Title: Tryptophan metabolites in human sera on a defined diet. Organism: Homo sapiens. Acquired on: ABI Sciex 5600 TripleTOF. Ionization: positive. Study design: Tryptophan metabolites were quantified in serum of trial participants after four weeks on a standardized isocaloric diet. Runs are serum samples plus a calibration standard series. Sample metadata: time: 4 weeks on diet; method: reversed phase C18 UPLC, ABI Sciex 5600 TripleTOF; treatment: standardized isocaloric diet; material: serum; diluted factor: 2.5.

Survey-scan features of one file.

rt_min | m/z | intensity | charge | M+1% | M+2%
3.11 | 186.076 | 8.6e2 | - | - | -
3.11 | 195.140 | 8.5e2 | - | - | -
3.11 | 145.943 | 7.8e2 | - | - | -
3.11 | 353.356 | 7.4e2 | - | - | -
3.22 | 137.072 | 7.5e2 | - | - | -
3.26 | 246.196 | 4.0e3 | 1 | 24 | -
3.38 | 79.026 | 8.7e2 | - | - | -
3.61 | 130.978 | 2.1e3 | - | - | -
3.61 | 124.977 | 8.7e2 | - | - | -
3.61 | 136.073 | 7.5e2 | - | - | -
3.76 | 239.173 | 1.0e3 | - | - | -
3.91 | 352.350 | 1.8e3 | - | - | -
3.91 | 353.355 | 8.5e2 | - | - | -
3.95 | 188.089 | 1.7e3 | 1 | 16 | -
4.03 | 263.167 | 1.2e3 | - | - | -
4.03 | 114.100 | 1.0e3 | - | - | -
4.10 | 169.102 | 6.3e3 | 1 | 16 | -
4.10 | 151.089 | 4.1e3 | - | - | -
4.10 | 123.091 | 3.8e3 | - | - | -
4.10 | 95.093 | 1.2e3 | - | - | -
4.10 | 195.083 | 6.8e2 | - | - | -
4.10 | 105.078 | 6.7e2 | - | - | -
4.14 | 173.097 | 1.4e3 | - | - | -
4.14 | 213.095 | 1.1e3 | - | - | -
4.33 | 139.087 | 7.5e2 | - | - | -
4.41 | 114.137 | 1.1e3 | - | - | -
4.41 | 160.148 | 7.7e2 | - | - | -
4.53 | 182.133 | 9.1e2 | - | - | -
4.53 | 142.136 | 8.0e2 | - | - | -
4.60 | 275.173 | 1.0e4 | - | - | -
4.60 | 180.117 | 1.6e3 | - | - | -
4.60 | 158.132 | 1.0e3 | - | - | -
4.60 | 141.104 | 9.6e2 | - | - | -
4.60 | 95.092 | 8.5e2 | - | - | -
4.68 | 153.105 | 1.0e3 | - | - | -
4.68 | 213.134 | 8.0e2 | - | - | -
4.79 | 105.042 | 8.6e3 | - | - | -
4.79 | 180.083 | 4.0e3 | - | - | -
4.79 | 202.068 | 3.2e3 | 1 | 13 | -
4.79 | 217.129 | 3.2e3 | - | - | -
4.91 | 130.061 | 1.4e3 | - | - | -
4.99 | 169.102 | 7.5e2 | - | - | -
5.06 | 391.330 | 7.8e2 | - | - | -
5.14 | 120.091 | 9.9e2 | - | - | -
5.22 | 195.100 | 4.6e3 | 1 | 14 | -
5.25 | 187.114 | 2.5e3 | 1 | 21 | -
5.41 | 209.099 | 4.6e3 | - | - | -
5.41 | 231.147 | 2.1e3 | - | - | -
5.41 | 169.102 | 1.5e3 | - | - | -
5.41 | 123.091 | 1.4e3 | - | - | -
5.41 | 258.045 | 1.1e3 | - | - | -
5.41 | 151.089 | 9.4e2 | - | - | -
5.56 | 227.151 | 5.1e3 | - | - | -
5.56 | 285.161 | 4.4e3 | 1 | 29 | -
5.56 | 245.163 | 2.2e3 | - | - | -
5.56 | 169.102 | 1.4e3 | - | - | -
5.56 | 123.090 | 6.6e2 | - | - | -
5.60 | 170.133 | 2.1e4 | - | - | -
5.60 | 210.131 | 1.3e4 | - | - | -
5.60 | 152.120 | 3.5e3 | - | - | -
5.60 | 188.146 | 2.6e3 | - | - | -
5.60 | 153.105 | 2.6e3 | 1 | 10 | -
5.60 | 135.092 | 1.5e3 | - | - | -
5.60 | 125.106 | 1.3e3 | - | - | -
5.71 | 169.102 | 8.2e2 | - | - | -
5.79 | 117.945 | 9.7e2 | 1 | 11 | -
6.02 | 112.965 | 1.4e3 | - | - | -
6.02 | 197.098 | 8.1e2 | - | - | -
6.02 | 119.095 | 7.9e2 | - | - | -
6.02 | 98.969 | 6.8e2 | - | - | -
6.06 | 194.134 | 1.7e4 | 1 | 14 | -
6.06 | 172.149 | 1.6e4 | 1 | 14 | -
6.06 | 155.121 | 1.4e4 | 1 | 13 | -
6.06 | 109.110 | 8.0e3 | 1 | 10 | -
6.06 | 212.148 | 2.5e3 | - | - | -
6.06 | 137.108 | 9.3e2 | 1 | 12 | -
6.06 | 67.058 | 8.7e2 | - | - | -
6.17 | 201.132 | 6.5e3 | - | - | -
6.17 | 241.130 | 5.0e3 | 1 | 17 | -
6.17 | 184.151 | 8.7e2 | - | - | -
6.21 | 186.239 | 8.5e2 | 1 | 14 | -
6.29 | 286.232 | 8.8e3 | 1 | 27 | -
6.29 | 241.169 | 7.6e2 | - | - | -
6.33 | 201.132 | 2.6e3 | - | - | -
6.33 | 241.130 | 2.1e3 | - | - | -
6.36 | 252.182 | 6.8e2 | - | - | -
6.40 | 206.102 | 2.6e3 | - | - | -
6.40 | 239.114 | 7.6e2 | - | - | -
6.40 | 130.076 | 6.7e2 | - | - | -
6.40 | 153.037 | 6.5e2 | - | - | -
6.44 | 286.232 | 2.1e3 | - | - | -
6.44 | 186.076 | 9.7e2 | 1 | 21 | -
6.52 | 204.126 | 9.4e2 | - | - | -
6.56 | 241.130 | 6.8e3 | 1 | 17 | -
6.56 | 201.132 | 2.7e3 | - | - | -
6.56 | 87.050 | 9.0e2 | - | - | -
6.59 | 304.210 | 2.1e3 | - | - | -
6.59 | 285.161 | 1.1e3 | - | - | -
6.71 | 239.116 | 5.8e4 | 1 | 23 | -
6.71 | 221.103 | 3.1e3 | - | - | -
6.71 | 179.087 | 2.8e3 | - | - | -
6.75 | 299.179 | 2.3e3 | 1 | 32 | -
6.75 | 259.181 | 1.1e3 | - | - | -
6.79 | 223.117 | 1.5e3 | - | - | -
6.79 | 153.038 | 1.2e3 | - | - | -
6.79 | 175.051 | 6.9e2 | - | - | -
6.82 | 301.152 | 2.8e3 | - | - | -
6.90 | 96.968 | 2.1e3 | - | - | -
6.90 | 158.976 | 2.1e3 | - | - | -
6.90 | 89.946 | 9.2e2 | - | - | -
6.90 | 155.121 | 8.8e2 | - | - | -
6.90 | 267.148 | 8.0e2 | - | - | -
6.90 | 352.351 | 7.4e2 | - | - | -
6.90 | 113.972 | 7.2e2 | - | - | -
6.90 | 285.163 | 7.0e2 | - | - | -
6.90 | 126.974 | 6.8e2 | - | - | -
6.90 | 115.974 | 6.7e2 | - | - | -
6.90 | 137.107 | 6.5e2 | - | - | -
7.05 | 310.236 | 8.3e2 | - | - | -
7.05 | 273.197 | 6.5e2 | 1 | 21 | 14
7.21 | 301.152 | 2.0e3 | - | - | -
7.25 | 176.087 | 1.9e3 | - | - | -
7.25 | 130.076 | 1.6e3 | - | - | -
7.25 | 302.139 | 1.4e3 | - | - | -
7.32 | 185.133 | 1.0e3 | - | - | -
7.36 | 311.180 | 2.7e3 | - | - | -
7.36 | 271.182 | 2.3e3 | 1 | 20 | -
7.40 | 195.118 | 1.5e3 | - | - | -
7.44 | 171.118 | 4.0e3 | - | - | -
7.44 | 313.196 | 3.6e3 | - | - | -
7.44 | 211.115 | 3.6e3 | - | - | -
7.44 | 125.107 | 2.8e3 | - | - | -
7.44 | 283.081 | 2.1e3 | 1 | 28 | -
7.44 | 273.198 | 1.4e3 | - | - | -
7.44 | 187.115 | 1.3e3 | - | - | -
7.44 | 97.109 | 1.1e3 | - | - | -
7.44 | 169.102 | 7.8e2 | - | - | -
7.48 | 299.179 | 1.0e3 | - | - | -
7.51 | 255.147 | 1.3e4 | - | - | -
7.51 | 215.150 | 1.1e4 | 1 | 26 | -
7.51 | 233.163 | 4.4e3 | 1 | 13 | -
7.51 | 256.151 | 4.1e3 | - | - | -
7.51 | 129.066 | 3.0e3 | - | - | -
7.51 | 286.082 | 2.1e3 | - | - | -
7.51 | 327.113 | 2.0e3 | - | - | -
7.51 | 197.137 | 1.4e3 | - | - | -
7.51 | 111.053 | 1.3e3 | - | - | -
7.51 | 101.067 | 1.1e3 | - | - | -
7.51 | 277.132 | 1.0e3 | - | - | -
7.55 | 310.235 | 2.0e3 | - | - | -
7.55 | 311.239 | 7.3e2 | - | - | -
7.59 | 157.100 | 9.1e2 | - | - | -
7.63 | 313.197 | 7.7e3 | - | - | -
7.63 | 186.167 | 6.0e3 | 1 | 12 | -
7.63 | 301.151 | 5.2e3 | - | - | -
7.63 | 208.152 | 4.2e3 | 1 | 13 | -
7.63 | 169.138 | 3.2e3 | - | - | -
7.63 | 300.178 | 1.0e3 | 1 | 26 | -
7.67 | 273.199 | 8.4e3 | 1 | 30 | -
7.67 | 255.186 | 5.0e3 | - | - | -
7.67 | 317.224 | 4.5e3 | - | - | -
7.67 | 344.130 | 1.7e3 | - | - | -
7.67 | 169.103 | 9.3e2 | - | - | -
7.71 | 152.030 | 4.1e3 | - | - | -
7.71 | 195.118 | 1.6e3 | 1 | 12 | -
7.71 | 109.110 | 9.0e2 | - | - | -
7.82 | 299.179 | 2.2e3 | - | - | -
7.82 | 259.182 | 1.6e3 | 1 | 9 | -
7.86 | 224.149 | 9.3e2 | - | - | -
7.90 | 139.124 | 9.8e2 | - | - | -
7.90 | 352.352 | 6.7e2 | 1 | 23 | -
7.97 | 333.182 | 3.1e3 | - | - | -
8.05 | 195.119 | 1.1e3 | 1 | 17 | -
8.05 | 109.110 | 7.4e2 | - | - | -
8.17 | 198.168 | 8.3e3 | - | - | -
8.17 | 135.129 | 7.2e2 | - | - | -
8.24 | 192.118 | 8.0e2 | - | - | -
8.32 | 267.149 | 7.8e2 | - | - | -
8.36 | 139.124 | 2.6e3 | - | - | -
8.36 | 197.135 | 8.7e2 | - | - | -
8.36 | 157.137 | 8.3e2 | - | - | -
8.36 | 121.111 | 7.0e2 | - | - | -
8.40 | 278.203 | 1.1e3 | - | - | -
8.43 | 333.181 | 5.6e3 | - | - | -
8.59 | 331.241 | 7.9e3 | - | - | -
8.59 | 287.215 | 2.1e3 | - | - | -
8.59 | 313.196 | 1.2e3 | - | - | -
8.59 | 273.197 | 6.9e2 | - | - | -
8.63 | 130.076 | 2.9e3 | - | - | -
8.63 | 233.009 | 1.5e3 | - | - | -
8.63 | 226.992 | 6.6e2 | - | - | -
8.63 | 180.003 | 6.6e2 | - | - | -
8.66 | 229.166 | 1.3e5 | - | - | -
8.66 | 269.163 | 9.4e4 | 1 | 17 | -
8.66 | 230.169 | 4.7e4 | 1 | 10 | -
8.66 | 171.117 | 1.5e4 | - | - | -
8.66 | 247.179 | 1.4e4 | 1 | 12 | -
8.66 | 125.107 | 7.4e3 | - | - | -
8.66 | 300.098 | 5.6e3 | 1 | 19 | -
8.66 | 211.153 | 2.7e3 | - | - | -
8.66 | 479.185 | 2.2e3 | - | - | -
8.66 | 97.108 | 2.1e3 | - | - | -
8.66 | 228.446 | 2.1e3 | - | - | -
8.66 | 285.136 | 1.8e3 | - | - | -
8.66 | 153.105 | 1.0e3 | - | - | -
8.66 | 215.080 | 7.4e2 | - | - | -
8.66 | 107.094 | 7.4e2 | - | - | -
8.70 | 234.170 | 2.4e3 | - | - | -
8.70 | 212.185 | 1.7e3 | - | - | -
8.70 | 195.156 | 9.1e2 | - | - | -
8.74 | 127.122 | 8.1e2 | - | - | -
8.78 | 185.134 | 6.5e2 | - | - | -
8.82 | 229.165 | 1.2e5 | 1 | 18 | -
8.82 | 269.163 | 9.6e4 | 1 | 16 | -
8.82 | 171.117 | 8.5e3 | - | - | -
8.82 | 300.098 | 7.8e3 | 1 | 18 | -
8.82 | 247.179 | 7.2e3 | - | - | -
8.82 | 125.106 | 4.4e3 | - | - | -
8.82 | 291.149 | 1.5e3 | - | - | -
8.82 | 303.106 | 1.4e3 | - | - | -
8.82 | 97.108 | 1.3e3 | - | - | -
8.82 | 211.153 | 1.2e3 | - | - | -
8.82 | 341.129 | 1.0e3 | - | - | -
8.89 | 292.219 | 2.4e3 | - | - | -
8.93 | 314.266 | 3.8e3 | 1 | 24 | -
8.97 | 158.976 | 1.5e3 | 1 | 9 | -
8.97 | 112.965 | 9.8e2 | - | - | -
9.01 | 130.977 | 1.0e3 | 1 | 7 | -
9.01 | 124.975 | 6.7e2 | - | - | -
9.05 | 222.168 | 1.2e4 | 1 | 15 | -
9.05 | 200.184 | 1.1e4 | 1 | 15 | 3
9.05 | 183.155 | 5.1e3 | 1 | 14 | -
9.05 | 240.182 | 1.5e3 | - | - | -
9.05 | 96.968 | 1.5e3 | - | - | -
9.05 | 165.142 | 1.4e3 | - | - | -
9.09 | 147.129 | 1.4e3 | - | - | -
9.09 | 195.932 | 9.4e2 | - | - | -
9.09 | 253.170 | 9.0e2 | - | - | -
9.20 | 119.095 | 7.2e2 | - | - | -
9.35 | 212.186 | 1.7e4 | - | - | -
9.35 | 252.184 | 8.3e3 | - | - | -
9.35 | 295.184 | 1.4e3 | - | - | -
9.43 | 223.116 | 6.0e3 | - | - | -
9.43 | 201.132 | 2.0e3 | - | - | -
9.43 | 209.137 | 1.8e3 | - | - | -
9.58 | 238.201 | 3.8e3 | - | - | -
9.58 | 292.219 | 1.3e3 | 1 | 28 | -
9.58 | 341.231 | 9.0e2 | - | - | -
9.58 | 352.284 | 6.6e2 | 1 | 27 | -
9.66 | 283.182 | 1.0e4 | - | - | -
9.66 | 243.184 | 8.3e3 | - | - | -
9.66 | 261.197 | 5.1e3 | - | - | -
9.66 | 284.185 | 3.6e3 | - | - | -
9.66 | 157.101 | 2.2e3 | - | - | -
9.66 | 167.086 | 8.2e2 | - | - | -
9.74 | 288.220 | 1.5e3 | 1 | 27 | -
9.74 | 328.284 | 1.4e3 | 1 | 35 | -
9.74 | 229.166 | 1.1e3 | - | - | -
9.74 | 315.168 | 8.8e2 | - | - | -
9.78 | 347.269 | 6.6e3 | 1 | 28 | -
9.78 | 325.285 | 5.3e3 | - | - | -
9.85 | 327.214 | 8.7e3 | 1 | 21 | 6
9.85 | 287.216 | 5.2e3 | - | - | -
9.89 | 244.188 | 1.1e3 | - | - | -
10.01 | 283.182 | 4.6e3 | 1 | 22 | -
10.01 | 225.132 | 4.5e3 | - | - | -
10.01 | 185.135 | 3.0e3 | - | - | -
10.01 | 125.106 | 1.8e3 | - | - | -
10.01 | 153.105 | 7.4e2 | - | - | -
10.04 | 199.152 | 1.6e3 | - | - | -
10.04 | 239.149 | 8.7e2 | - | - | -
10.04 | 153.141 | 7.4e2 | - | - | -
10.20 | 383.333 | 1.1e3 | - | - | -
10.20 | 122.106 | 6.9e2 | - | - | -
10.35 | 295.183 | 8.1e2 | - | - | -
10.39 | 315.168 | 2.7e3 | 1 | 26 | -
10.39 | 237.134 | 2.6e3 | - | - | -
10.39 | 330.300 | 1.8e3 | - | - | -
10.39 | 215.149 | 1.6e3 | - | - | -
10.39 | 255.187 | 9.2e2 | 1 | 14 | -
10.43 | 277.070 | 1.1e4 | - | - | -
10.43 | 197.173 | 6.5e3 | 1 | 19 | -
10.43 | 179.160 | 2.7e3 | - | - | -
10.43 | 254.199 | 1.9e3 | - | - | -
10.43 | 161.147 | 1.8e3 | - | - | -
10.43 | 213.168 | 1.1e3 | - | - | -
10.47 | 226.203 | 3.4e4 | 1 | 18 | -
10.47 | 214.202 | 2.6e4 | 1 | 14 | 2
10.47 | 236.186 | 2.3e4 | 1 | 14 | 2
10.47 | 266.201 | 1.6e4 | - | - | -
10.47 | 54.011 | 1.4e4 | - | - | -
10.47 | 208.190 | 1.9e3 | - | - | -
10.47 | 359.276 | 1.5e3 | - | - | -
10.47 | 151.089 | 1.3e3 | - | - | -
10.47 | 265.171 | 1.1e3 | - | - | -
10.47 | 247.159 | 1.1e3 | - | - | -
10.54 | 387.244 | 8.0e2 | - | - | -
10.62 | 361.286 | 5.2e3 | 1 | 24 | -
10.62 | 339.302 | 2.2e3 | - | - | -
10.70 | 341.232 | 2.0e3 | - | - | -
10.70 | 427.242 | 1.6e3 | - | - | -
10.70 | 387.245 | 6.8e2 | - | - | -
10.70 | 350.268 | 6.7e2 | - | - | -
10.77 | 342.301 | 3.0e3 | - | - | -
10.77 | 261.136 | 7.4e2 | - | - | -
10.77 | 369.230 | 6.6e2 | - | - | -
10.81 | 257.201 | 7.3e4 | - | - | -
10.81 | 297.198 | 7.3e4 | - | - | -
10.81 | 275.214 | 5.2e4 | - | - | -
10.81 | 258.205 | 3.0e4 | - | - | -
10.81 | 298.203 | 2.6e4 | - | - | -
10.81 | 171.117 | 1.5e4 | 1 | 20 | -
10.81 | 239.188 | 7.6e3 | - | - | -
10.81 | 125.106 | 4.4e3 | - | - | -
10.81 | 319.183 | 2.4e3 | - | - | -
10.81 | 221.176 | 2.2e3 | - | - | -
10.85 | 353.232 | 6.7e2 | - | - | -
10.85 | 383.247 | 6.6e2 | - | - | -
10.89 | 315.168 | 2.3e3 | 1 | 18 | -
10.93 | 181.102 | 1.1e5 | 1 | 14 | -
10.93 | 223.117 | 9.9e4 | 1 | 15 | -
10.93 | 263.115 | 5.6e4 | 1 | 11 | -
10.93 | 241.131 | 1.7e3 | - | - | -
10.93 | 195.119 | 1.4e3 | - | - | -
10.93 | 239.115 | 8.9e2 | - | - | -
10.93 | 197.135 | 6.5e2 | - | - | -
10.96 | 246.177 | 2.5e3 | 1 | 23 | -
11.00 | 215.149 | 1.2e3 | - | - | -
11.00 | 301.233 | 7.0e2 | - | - | -
11.00 | 407.333 | 6.5e2 | - | - | -
11.08 | 257.201 | 2.0e4 | 1 | 18 | -
11.08 | 297.199 | 1.8e4 | 1 | 19 | -
11.08 | 324.214 | 3.2e3 | 1 | 23 | -
11.08 | 328.133 | 1.7e3 | - | - | -
11.08 | 275.214 | 1.3e3 | - | - | -
11.08 | 250.203 | 9.4e2 | - | - | -
11.08 | 383.249 | 6.9e2 | - | - | -
11.12 | 130.977 | 8.9e2 | - | - | -
11.16 | 283.182 | 5.6e3 | - | - | -
11.16 | 336.288 | 2.2e3 | - | - | -
11.16 | 243.184 | 2.1e3 | - | - | -
11.16 | 296.290 | 1.3e3 | - | - | -
11.19 | 262.204 | 1.5e3 | - | - | -
11.19 | 240.220 | 9.8e2 | - | - | -
11.31 | 381.278 | 2.0e3 | - | - | -
11.31 | 207.159 | 1.2e3 | - | - | -
11.31 | 265.169 | 9.6e2 | - | - | -
11.39 | 310.271 | 1.3e3 | - | - | -
11.54 | 441.259 | 5.4e3 | 1 | 26 | 6
11.54 | 401.262 | 2.1e3 | 1 | 30 | -
11.54 | 485.293 | 1.6e3 | - | - | -
11.54 | 445.294 | 1.0e3 | - | - | -
11.62 | 375.303 | 1.4e4 | 1 | 34 | -
11.62 | 353.320 | 6.2e3 | - | - | -
11.62 | 158.169 | 3.2e3 | - | - | -
11.62 | 96.968 | 1.5e3 | - | - | -
11.62 | 122.106 | 1.2e3 | - | - | -
11.62 | 124.975 | 1.1e3 | - | - | -
11.62 | 240.222 | 1.0e3 | - | - | -
11.62 | 112.965 | 8.5e2 | - | - | -
11.62 | 429.297 | 8.2e2 | - | - | -
11.62 | 277.168 | 7.2e2 | - | - | -
11.62 | 113.974 | 6.9e2 | - | - | -
11.62 | 341.134 | 6.7e2 | - | - | -
11.62 | 149.037 | 6.6e2 | - | - | -
11.65 | 250.204 | 2.0e4 | 1 | 26 | -
11.65 | 356.318 | 1.3e3 | - | - | -
11.69 | 228.219 | 2.0e4 | 1 | 18 | -
11.69 | 211.190 | 4.5e3 | - | - | -
11.69 | 193.177 | 3.6e3 | 1 | 16 | -
11.69 | 268.216 | 3.0e3 | 1 | 28 | -
11.69 | 175.164 | 2.1e3 | - | - | -
11.69 | 310.271 | 1.2e3 | - | - | -
11.73 | 355.248 | 1.7e4 | 1 | 20 | -
11.73 | 315.250 | 7.0e3 | - | - | -
11.73 | 229.166 | 4.9e3 | - | - | -
11.73 | 251.152 | 1.3e3 | - | - | -
11.81 | 292.219 | 2.4e3 | - | - | -
11.81 | 296.290 | 2.0e3 | 1 | 28 | -
11.81 | 194.134 | 1.1e3 | - | - | -
11.81 | 369.230 | 8.3e2 | - | - | -
11.88 | 311.216 | 3.0e4 | 1 | 19 | -
11.88 | 271.219 | 1.9e4 | - | - | -
11.88 | 289.232 | 9.5e3 | - | - | -
11.88 | 145.135 | 2.7e3 | - | - | -
11.88 | 257.097 | 1.4e3 | - | - | -
11.92 | 383.245 | 2.0e3 | - | - | -
11.92 | 395.296 | 1.4e3 | - | - | -
11.92 | 185.135 | 9.3e2 | - | - | -
11.96 | 264.221 | 2.4e3 | - | - | -
11.96 | 411.245 | 2.2e3 | - | - | -
11.96 | 211.155 | 1.4e3 | - | - | -
11.96 | 352.284 | 1.0e3 | - | - | -
11.96 | 262.205 | 1.0e3 | - | - | -
11.96 | 350.268 | 8.1e2 | - | - | -
11.96 | 332.255 | 6.8e2 | 1 | 26 | -
12.04 | 455.277 | 6.6e3 | 1 | 22 | -
12.04 | 336.287 | 3.9e3 | 1 | 21 | -
12.04 | 415.279 | 3.3e3 | 1 | 22 | -
12.04 | 338.231 | 1.6e3 | - | - | -
